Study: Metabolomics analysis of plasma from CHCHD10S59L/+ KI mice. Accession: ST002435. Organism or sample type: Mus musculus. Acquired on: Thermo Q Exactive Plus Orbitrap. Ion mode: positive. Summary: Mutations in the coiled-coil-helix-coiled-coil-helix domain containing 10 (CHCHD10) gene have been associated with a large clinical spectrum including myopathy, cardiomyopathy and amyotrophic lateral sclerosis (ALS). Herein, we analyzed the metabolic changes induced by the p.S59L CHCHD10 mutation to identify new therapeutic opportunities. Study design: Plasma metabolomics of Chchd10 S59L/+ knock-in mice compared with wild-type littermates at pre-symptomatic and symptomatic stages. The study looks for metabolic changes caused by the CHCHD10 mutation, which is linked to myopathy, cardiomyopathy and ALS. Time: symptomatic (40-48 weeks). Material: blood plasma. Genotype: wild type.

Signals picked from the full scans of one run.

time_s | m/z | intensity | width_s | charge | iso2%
568 | 432.013 | 6.5e5 | 3 | - | -
568 | 280.140 | 5.8e5 | 3 | - | -
568 | 430.128 | 2.1e6 | 4 | - | -
568 | 60.082 | 1.7e6 | 1 | - | -
568 | 155.043 | 1.5e6 | 3 | - | -
568 | 171.150 | 8.9e5 | 5 | - | -
568 | 174.076 | 7.4e5 | 7 | - | -
569 | 203.114 | 3.8e6 | 4 | - | -
569 | 116.035 | 1.7e6 | 6 | - | -
569 | 88.040 | 1.1e6 | 4 | - | -
569 | 70.030 | 7.1e5 | 6 | - | -
569 | 179.049 | 5.5e5 | 3 | - | -
569 | 330.074 | 2.3e6 | 3 | - | -
569 | 226.105 | 1.6e6 | 8 | - | -
569 | 520.103 | 8.3e5 | 3 | - | -
570 | 204.201 | 3.9e6 | 3 | - | -
570 | 177.025 | 1.3e6 | 6 | - | -
570 | 172.134 | 5.4e5 | 4 | - | -
570 | 74.024 | 7.4e5 | 7 | - | -
571 | 204.044 | 1.2e6 | 2 | - | -
571 | 83.061 | 1.1e6 | 16 | - | -
571 | 61.041 | 1.0e6 | 23 | - | -
571 | 283.020 | 6.9e5 | 3 | - | -
571 | 550.388 | 1.6e6 | 6 | 1 | -
571 | 109.029 | 1.3e6 | 4 | - | -
571 | 60.082 | 1.0e6 | 3 | - | -
571 | 110.028 | 2.3e6 | 2 | - | -
571 | 161.092 | 1.1e6 | 6 | - | -
571 | 538.388 | 1.0e6 | 6 | 1 | -
571 | 100.112 | 7.1e5 | 1 | - | -
572 | 160.134 | 3.0e6 | 4 | - | -
572 | 217.130 | 3.1e6 | 5 | - | -
572 | 590.323 | 1.0e6 | 5 | - | -
572 | 218.140 | 7.0e5 | 2 | - | -
572 | 232.155 | 5.4e5 | 3 | - | -
573 | 699.412 | 3.8e6 | 3 | 1 | -
573 | 276.145 | 2.3e6 | 4 | - | -
573 | 158.118 | 6.2e5 | 5 | - | -
573 | 72.056 | 5.2e5 | 1 | - | -
574 | 72.056 | 8.3e5 | 1 | - | -
574 | 92.017 | 5.9e5 | 5 | - | -
574 | 87.079 | 6.5e5 | 2 | - | -
575 | 394.217 | 1.7e6 | 4 | 1 | -
575 | 264.144 | 8.4e5 | 7 | - | -
575 | 72.056 | 1.0e6 | 5 | - | -
575 | 115.051 | 8.0e5 | 6 | - | -
576 | 231.062 | 1.2e6 | 3 | - | -
576 | 566.324 | 1.0e6 | 6 | - | -
576 | 134.084 | 7.6e5 | 8 | - | -
576 | 91.059 | 7.6e5 | 7 | - | -
577 | 548.373 | 1.0e6 | 6 | - | -
577 | 87.080 | 7.4e5 | 2 | - | -
577 | 514.164 | 6.0e5 | 3 | - | -
577 | 285.129 | 3.6e6 | 7 | 1 | -
577 | 656.446 | 3.2e6 | 7 | 1 | -
577 | 416.199 | 1.5e6 | 4 | - | -
577 | 678.338 | 5.5e5 | 4 | - | -
577 | 132.117 | 2.7e6 | 3 | - | -
577 | 562.328 | 7.9e5 | 5 | - | -
577 | 100.076 | 6.4e5 | 7 | - | -
577 | 567.327 | 5.2e5 | 2 | - | -
577 | 170.033 | 2.2e6 | 8 | - | -
577 | 677.427 | 1.0e6 | 10 | - | -
577 | 307.098 | 7.9e5 | 3 | - | -
578 | 87.080 | 6.5e5 | 3 | - | -
578 | 809.401 | 5.4e5 | 5 | - | -
578 | 95.061 | 5.3e5 | 9 | - | -
578 | 241.079 | 1.6e6 | 4 | - | -
578 | 132.036 | 1.5e6 | 5 | - | -
578 | 182.041 | 1.5e6 | 3 | - | -
578 | 417.189 | 1.4e6 | 3 | - | -
578 | 115.070 | 7.5e5 | 7 | - | -
579 | 132.117 | 2.1e6 | 1 | - | -
579 | 285.117 | 1.9e6 | 3 | - | -
579 | 808.484 | 1.2e6 | 3 | 1 | 34
579 | 223.068 | 1.0e6 | 4 | - | -
579 | 146.030 | 6.3e5 | 6 | - | -
579 | 155.062 | 5.7e5 | 7 | - | -
579 | 339.210 | 5.5e5 | 3 | 2 | -
579 | 438.169 | 5.5e5 | 4 | - | -
579 | 218.063 | 2.6e6 | 4 | - | -
579 | 398.176 | 9.1e5 | 3 | - | -
579 | 418.184 | 8.0e5 | 3 | - | -
579 | 132.117 | 1.9e6 | 2 | - | -
579 | 129.021 | 9.7e5 | 6 | - | -
579 | 780.451 | 8.7e5 | 3 | 1 | -
579 | 94.046 | 6.4e5 | 3 | - | -
579 | 664.411 | 5.4e5 | 4 | - | -
579 | 82.538 | 5.3e5 | 3 | - | -
579 | 593.350 | 5.1e5 | 4 | - | -
579 | 141.066 | 2.5e6 | 11 | - | -
579 | 61.041 | 1.1e6 | 4 | - | -
579 | 804.452 | 8.5e5 | 3 | 1 | -
579 | 562.256 | 7.9e5 | 3 | 1 | -
579 | 592.348 | 7.3e5 | 4 | - | -
580 | 265.016 | 9.0e5 | 4 | - | -
580 | 309.054 | 7.8e5 | 2 | 1 | -
580 | 171.044 | 5.5e5 | 4 | - | -
580 | 300.116 | 9.3e5 | 4 | - | -
580 | 223.989 | 8.2e5 | 4 | - | -
